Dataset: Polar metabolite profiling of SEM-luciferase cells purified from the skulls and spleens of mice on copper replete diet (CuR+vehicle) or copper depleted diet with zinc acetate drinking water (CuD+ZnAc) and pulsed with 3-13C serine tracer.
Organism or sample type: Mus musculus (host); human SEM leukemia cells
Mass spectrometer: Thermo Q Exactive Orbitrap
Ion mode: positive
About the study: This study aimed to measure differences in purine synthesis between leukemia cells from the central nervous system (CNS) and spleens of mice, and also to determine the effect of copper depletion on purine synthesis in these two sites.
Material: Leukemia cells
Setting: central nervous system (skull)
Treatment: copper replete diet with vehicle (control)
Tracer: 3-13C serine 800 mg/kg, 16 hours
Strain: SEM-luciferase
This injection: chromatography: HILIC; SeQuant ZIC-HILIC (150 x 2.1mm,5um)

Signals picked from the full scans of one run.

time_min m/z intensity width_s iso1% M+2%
3.49 220.115 4.2e7 54 10 -
3.49 120.080 1.3e7 5 - -
3.49 241.150 3.2e6 24 - -
3.61 121.083 3.4e6 7 - -
3.61 124.086 1.6e6 7 - -
3.63 130.158 7.0e6 14 - -
3.66 136.061 2.3e6 17 12 -
3.66 117.084 2.2e6 5 - -
3.68 114.066 9.0e6 5 - -
3.78 103.054 2.3e6 25 - -
3.80 166.085 1.3e8 26 10 -
3.80 120.080 8.1e7 28 9 -
3.80 130.158 7.3e6 10 - -
3.80 117.084 6.1e6 14 - -
3.80 118.065 2.6e6 14 10 -
3.82 114.066 1.7e7 13 5 -
3.84 172.105 2.0e6 25 - -
3.86 176.113 1.8e7 28 - -
3.86 118.065 2.5e6 14 10 -
3.86 175.109 1.8e6 28 - -
3.87 289.045 1.8e7 23 12 2
3.87 129.104 7.8e6 26 - -
3.87 121.083 7.3e6 9 - -
4.01 413.983 1.6e8 73 16 8
4.01 809.946 3.2e7 75 35 23
4.01 130.158 8.4e6 13 - -
4.01 338.327 7.2e6 73 23 -
4.01 378.949 2.1e6 75 - -
4.03 86.096 1.9e6 6 - -
4.09 130.158 8.5e6 5 - -
4.09 137.045 2.1e6 5 - -
4.10 124.086 3.0e6 5 - -
4.12 118.086 5.3e6 13 - -
4.18 137.045 5.5e6 13 12 4
4.24 118.086 9.0e6 7 - -
4.26 86.096 1.2e7 10 - -
4.28 139.118 1.0e7 11 - -
4.31 206.125 1.7e6 24 - -
4.33 204.131 1.8e6 24 - -
4.35 144.981 2.6e6 67 7 47
4.39 130.158 1.0e7 19 - -
4.41 204.121 2.4e8 25 10 -
4.41 132.101 6.5e7 31 7 1
4.41 86.096 1.5e7 11 6 -
4.45 301.037 7.4e6 15 12 4
4.49 139.118 1.6e7 13 - -
4.49 119.089 1.4e7 6 - -
4.49 76.075 1.9e6 15 - -
4.51 86.096 1.4e7 14 - -
4.51 148.060 2.2e6 44 - -
4.51 162.075 2.0e6 16 - -
4.52 814.902 5.9e6 44 35 28
4.52 418.938 3.7e6 90 - -
4.52 118.081 3.1e6 8 - -
4.54 130.158 1.1e7 19 - -
4.54 92.110 2.6e6 22 - -
4.54 248.143 2.3e6 19 14 -
4.54 83.060 2.1e6 285 - -
4.56 139.118 1.5e7 18 - -
4.56 124.086 1.1e7 6 - -
4.56 119.083 2.0e6 5 - -
4.58 118.051 2.0e6 27 - -
4.62 98.071 1.7e6 6 - -
4.66 102.127 3.7e6 19 - -
4.66 92.110 2.7e6 16 - -
4.68 118.086 9.3e8 26 6 -
4.68 119.083 3.6e6 24 - -
4.73 118.090 6.9e6 25 5 5
4.73 118.082 5.4e6 19 - -
4.73 263.068 2.3e6 29 - -
4.75 235.160 5.8e6 18 13 -
4.77 118.081 7.6e6 24 - -
4.77 118.091 4.3e6 19 7 8
4.77 118.092 2.6e6 17 12 12
4.79 133.031 5.1e6 7 - -
4.81 124.086 9.9e6 5 - -
4.81 176.138 7.4e6 26 - -
4.81 156.071 5.5e6 7 - -
4.83 118.120 2.0e6 7 - -
4.89 104.052 2.3e6 9 - -
4.93 102.054 3.9e6 7 - -
4.94 133.031 1.3e7 9 7 6
4.94 146.059 2.6e6 22 10 -
4.96 150.058 6.5e7 24 6 5
4.96 188.070 5.1e7 22 11 1
4.96 205.095 4.3e7 22 12 -
4.96 156.071 1.1e7 22 - -
4.96 102.127 3.9e6 13 - -
4.96 138.048 3.4e6 14 - -
4.96 216.131 1.6e6 22 - -
5.00 104.052 3.1e6 16 7 -
5.04 83.060 1.7e6 9 - -
5.06 119.089 1.4e7 6 - -
5.08 120.080 3.8e6 15 - -
5.17 102.054 1.3e7 14 - -
5.17 185.091 1.7e6 7 7 -
5.17 222.094 1.6e6 53 11 -
5.19 102.127 3.9e6 7 - -
5.31 102.054 1.8e7 7 - -
5.33 120.065 1.9e7 40 - -
5.38 130.158 2.4e7 24 8 -
5.40 102.127 4.5e6 14 - -
5.40 120.080 2.9e6 18 - -
5.54 148.096 4.0e6 23 7 -
5.54 144.981 2.0e6 49 - -
5.58 130.086 1.3e7 18 6 -
5.58 104.070 3.0e6 20 5 -
5.63 119.089 4.8e6 3 - -
5.69 102.127 5.9e6 17 - -
5.69 150.058 3.6e6 14 - -
5.69 88.112 2.8e6 28 - -
5.71 119.089 5.8e6 21 - -
5.71 178.122 2.0e6 53 12 -
5.81 102.127 9.1e6 7 - -
5.83 122.084 5.0e6 6 - -
5.85 72.080 5.7e6 20 5 -
5.85 124.099 2.9e6 25 - -
5.86 241.150 6.4e6 21 12 -
5.94 102.127 2.0e7 13 - -
5.94 88.112 3.5e6 14 - -
5.98 158.153 6.2e6 17 9 -
6.00 122.084 9.4e6 10 - -
6.00 119.089 4.0e6 5 - -
6.00 116.066 2.9e6 14 - -
6.02 116.066 3.2e6 20 - -
6.02 201.159 1.5e6 13 10 -
6.04 70.065 7.1e6 17 - -
6.04 88.112 3.8e6 8 - -
6.11 120.065 6.2e6 11 8 -
6.11 155.010 1.8e6 11 - -
6.11 189.086 1.7e6 13 12 -
6.11 182.047 1.6e6 13 - -
6.13 124.086 4.8e6 6 - -
6.13 786.132 1.7e6 13 41 15
6.13 194.047 1.7e6 11 12 -
6.13 206.100 1.7e6 10 10 -
6.15 116.070 4.5e8 26 6 -
6.15 122.084 1.1e7 13 - -
6.15 478.145 2.5e6 10 53 -
6.15 117.067 1.6e6 11 - -
6.17 378.120 1.6e7 14 16 -
6.17 70.065 7.5e6 10 6 -
6.17 230.182 5.3e6 28 13 -
6.17 119.049 4.0e6 5 - -
6.17 229.150 3.1e6 22 13 -
6.17 139.122 2.1e6 54 - -
6.19 145.099 2.3e6 5 - -
6.21 123.043 1.0e7 6 - -
6.21 116.074 2.8e6 20 - -
6.23 176.139 3.3e6 49 11 -
6.25 170.092 5.6e7 16 8 -
6.25 245.059 2.1e7 18 11 2
6.27 182.080 1.5e8 14 10 1
6.27 263.068 6.6e7 19 11 2
6.27 165.054 3.5e7 14 10 1
6.27 136.075 3.5e7 15 10 -
6.27 119.049 7.7e6 13 - -
6.27 147.043 7.2e6 14 11 -
6.27 285.048 5.7e6 17 12 -
6.27 174.084 3.2e6 15 - -
6.27 115.039 3.1e6 18 7 -
6.27 118.065 1.9e6 16 10 -
6.27 90.091 1.8e6 16 - -
6.27 188.100 1.7e6 14 - -
6.29 192.108 1.8e7 15 - -
6.29 145.099 3.8e6 7 - -
6.29 321.115 1.9e6 17 15 -
6.30 444.124 4.2e6 13 21 -
6.34 117.073 7.6e6 17 - -
6.38 162.104 2.4e6 7 - -
6.40 124.086 1.1e7 6 - -
6.40 161.091 4.9e6 15 7 -
6.42 144.065 1.6e6 14 - -
6.44 160.133 2.6e6 24 11 16
6.46 162.112 4.3e8 21 8 1
6.46 83.060 2.0e6 197 - -
6.48 371.094 2.1e6 15 24 -
6.50 146.117 1.3e8 22 8 -
6.50 88.112 1.8e7 20 - -
6.50 163.109 1.7e6 18 - -
6.53 162.105 3.1e6 17 - -
6.57 280.127 2.1e6 84 18 -
6.63 385.109 8.1e6 18 23 7
6.65 721.473 1.9e6 114 - -
6.67 88.112 1.9e7 16 6 -
6.69 130.158 5.6e6 14 - -
6.71 175.107 3.3e6 17 9 -
6.74 166.052 4.2e6 17 6 5
6.76 444.354 2.4e6 77 31 -
6.76 122.084 1.8e6 31 - -
6.82 104.070 2.7e7 10 4 -
6.84 292.000 1.7e7 34 - -
6.84 333.022 4.5e6 33 6 -
6.84 276.135 4.3e6 15 14 -
6.86 810.101 2.2e6 18 36 -
6.88 269.032 8.9e6 36 7 -
6.88 332.025 2.0e6 33 - -
6.88 98.984 1.8e6 32 - -
6.92 247.052 5.6e7 32 7 2
6.94 318.991 3.1e7 21 12 8
6.94 192.049 2.6e7 28 6 1
6.94 322.998 5.6e6 20 10 9
6.94 173.020 3.0e6 32 - -
6.94 362.104 3.0e6 14 12 -
6.94 300.983 1.8e6 22 18 12
6.97 122.081 2.5e6 20 - -
7.09 647.424 6.1e6 85 47 -
7.20 73.076 1.6e6 7 - -
7.24 130.158 7.3e6 54 9 -
7.24 332.061 1.7e6 17 - -
7.26 247.134 1.7e6 21 - -
7.28 235.088 1.1e8 16 9 1
7.30 148.096 3.7e6 23 8 -
7.30 252.138 1.6e6 17 - -
7.36 254.063 1.6e6 14 - -
7.38 191.102 1.4e7 18 7 -
7.38 204.042 2.7e6 53 11 -
7.40 212.093 2.5e7 18 7 5
7.42 323.050 3.0e6 13 - -
7.42 248.107 2.0e6 11 - -
7.42 226.177 1.9e6 87 - -
7.43 90.055 4.4e6 16 - -
7.45 74.096 3.3e6 55 - -
7.47 338.327 9.7e6 11 19 -
7.47 174.039 5.0e6 14 7 -
7.47 114.066 3.3e6 5 - -
7.47 86.060 2.7e6 6 - -
7.47 179.040 2.6e6 26 - -
7.47 177.043 2.5e6 25 - -
7.49 338.036 7.2e6 27 - -
7.49 274.084 6.4e6 13 12 -
7.49 340.031 5.9e6 27 - -
7.49 336.039 3.7e6 27 - -
7.49 448.024 3.3e6 26 - -
7.49 342.028 2.5e6 26 - -
7.51 713.033 2.1e7 26 11 81
7.51 711.036 1.7e7 26 11 -
7.51 709.039 9.3e6 26 - -
7.53 717.027 9.6e6 27 - -
7.55 133.068 5.3e6 10 - -
7.55 719.024 4.2e6 25 - -
7.55 707.042 2.2e6 27 - -
7.59 412.095 2.9e6 13 15 -
7.61 132.066 9.0e7 21 - -
7.61 310.101 4.8e6 14 - -
7.61 444.031 4.2e6 26 - -
7.61 499.026 3.6e6 25 - -
7.61 285.037 2.9e6 26 - -
7.61 497.029 2.8e6 24 - -
7.61 501.023 2.7e6 24 - -
7.61 391.034 1.9e6 27 - -
7.61 292.093 1.7e6 16 - -
7.63 86.060 3.1e6 15 - -
7.63 362.067 2.7e6 21 13 -
7.63 114.054 2.1e6 19 - -
7.63 503.020 1.5e6 25 - -
7.64 132.081 7.3e6 18 - -
7.64 263.138 3.0e6 15 - -
7.64 158.153 1.8e6 24 - -
7.64 442.034 1.7e6 26 - -
7.66 102.054 1.7e7 11 6 -
7.66 446.027 5.0e6 26 - -
7.66 258.121 2.9e6 17 - -
7.66 393.030 2.3e6 25 - -
7.68 132.076 1.0e9 18 0 -
7.68 90.055 5.3e7 7 - -
7.68 133.079 5.3e7 18 10 -
7.68 133.073 1.2e7 19 7 -
7.68 114.066 9.3e6 19 - -
7.70 120.065 1.4e8 17 4 1
7.70 74.060 1.2e7 10 3 -
7.70 441.137 1.1e7 15 - -
7.70 102.127 1.0e7 13 8 -
7.70 389.160 8.2e6 13 13 -
7.70 125.075 2.7e6 16 - -
7.70 258.212 2.1e6 15 - -
7.72 124.999 4.2e6 17 - -
7.72 132.080 3.7e6 22 - -
7.72 515.179 2.4e6 11 - -
7.72 132.116 2.2e6 16 - -
7.74 258.102 1.4e9 15 10 1
7.74 184.072 7.4e6 16 9 -
7.74 110.071 6.3e6 21 8 -
7.74 74.096 6.1e6 18 6 -
7.74 336.074 5.1e6 26 - -
7.74 132.037 1.9e6 6 - -
7.74 132.084 1.8e6 17 - -
7.74 270.140 1.7e6 15 - -
7.76 156.076 5.6e7 26 7 1
7.76 165.087 5.9e6 26 - -
7.76 129.065 5.9e6 14 6 -
7.76 442.141 2.5e6 15 - -
7.78 316.149 2.0e6 14 - -
7.82 665.130 2.3e6 22 28 -
7.83 118.086 1.6e7 6 - -
7.83 666.097 7.4e6 14 38 17
7.83 280.082 3.5e6 21 - -
7.83 141.998 2.9e6 24 - -
7.83 284.097 1.9e6 11 - -
7.83 94.062 1.6e6 14 - -
7.85 90.055 1.4e8 5 4 -
7.85 74.096 6.9e6 7 - -
7.89 333.072 1.7e8 55 14 4
7.89 90.055 1.4e8 9 0 1
7.89 118.086 1.7e7 6 - -
7.89 355.051 8.5e6 27 14 4
7.91 444.353 1.9e6 22 - -
7.93 104.106 6.2e7 6 - -
7.95 136.061 6.7e6 6 - -
7.97 376.109 7.3e6 17 21 5
7.97 680.116 2.3e6 8 35 12
7.99 370.033 6.2e6 9 21 8
7.99 695.099 5.1e6 8 41 18
8.01 348.054 1.8e8 14 18 5
8.03 123.055 6.3e6 6 - -
8.03 128.017 3.0e6 5 - -
8.05 136.061 9.1e6 21 14 5
8.05 170.057 4.5e6 15 - -
8.08 84.044 8.9e6 6 - -
8.08 598.064 3.5e6 8 26 12
8.08 215.068 3.1e6 9 - -
8.10 664.081 3.9e7 15 35 -
8.10 120.065 1.6e7 9 - -
8.10 789.098 4.9e6 13 35 17
8.10 914.117 3.8e6 11 41 27
8.10 723.080 3.2e6 7 35 16
8.10 458.074 3.0e6 16 20 -
8.10 708.098 2.8e6 8 30 19
8.10 583.081 2.8e6 15 19 -
8.10 522.086 2.4e6 7 - -
8.10 465.069 2.2e6 7 14 -
8.10 848.099 1.5e6 8 38 -
8.12 104.106 2.0e8 6 6 -
8.12 126.015 3.2e6 8 - -
8.12 833.115 1.6e6 6 39 27
8.14 123.055 1.5e7 9 - -
8.14 645.064 4.4e6 10 59 -
8.16 582.557 4.9e6 11 50 -
8.16 770.081 3.1e6 9 62 -
8.16 832.589 2.0e6 8 66 19
8.18 626.046 3.0e7 11 17 23
8.18 376.032 2.6e7 14 - -
8.18 167.048 1.3e7 19 - -
8.18 751.062 1.2e7 11 23 29
8.18 518.059 5.7e6 11 11 64
8.18 707.572 3.8e6 10 40 -
8.18 147.069 2.9e6 14 - -
8.18 688.554 2.4e6 8 45 -
8.18 802.080 1.8e6 13 37 30
8.18 944.127 1.6e6 11 32 22
8.20 126.021 5.7e8 19 2 4
8.20 104.106 1.8e8 10 - -
8.20 501.035 4.9e7 11 12 18
8.20 84.044 1.8e7 7 - -
8.20 131.053 1.3e7 6 12 -
8.20 552.048 7.1e6 14 17 14
8.20 108.011 5.5e6 17 - -
8.20 876.081 5.2e6 10 32 39
8.20 101.070 4.8e6 10 - -
8.20 127.021 4.5e6 18 - -
8.20 773.045 4.2e6 13 21 26
8.20 378.027 3.4e6 11 - -
8.20 697.067 2.1e6 8 63 -
8.20 768.089 1.8e6 9 52 -
8.20 130.044 1.7e6 10 - -
8.22 147.076 4.0e8 22 0 1
8.22 251.030 1.0e8 15 4 9
8.22 148.079 2.4e7 22 10 -
8.22 123.055 1.5e7 11 7 -
8.22 523.014 4.4e6 16 - -
8.24 148.060 2.6e7 9 - -
8.24 131.053 1.4e7 23 11 -
8.24 143.048 5.1e6 18 - -
8.24 148.003 4.6e6 30 - -
8.24 398.011 4.1e6 18 12 16
8.24 144.982 3.4e6 25 - -
8.24 126.028 1.7e6 19 - -
8.24 377.035 1.6e6 14 - -
8.25 84.044 1.6e7 5 - -
8.25 101.070 4.1e6 13 - -
8.25 190.118 2.6e6 22 9 -
8.25 126.018 2.3e6 10 - -
8.25 127.018 1.9e6 19 - -
8.27 194.065 3.6e6 22 - -
8.27 147.070 2.5e6 18 - -
8.33 146.980 1.6e6 23 - -
8.37 473.090 1.4e7 11 17 4
8.37 84.044 1.3e7 13 - -
8.39 141.018 2.9e6 26 - -
8.41 216.060 7.7e6 11 - -
8.41 368.063 4.0e6 16 14 -
8.41 217.079 2.7e6 10 9 -
8.45 177.038 1.6e7 24 - -
8.45 361.040 2.4e6 15 - -
8.46 133.060 5.2e7 9 5 1
8.46 87.055 4.3e6 9 - -
8.46 116.034 3.0e6 10 - -
8.46 88.039 1.7e6 8 - -
8.46 129.018 1.6e6 22 - -
8.48 104.106 2.0e8 22 0 -
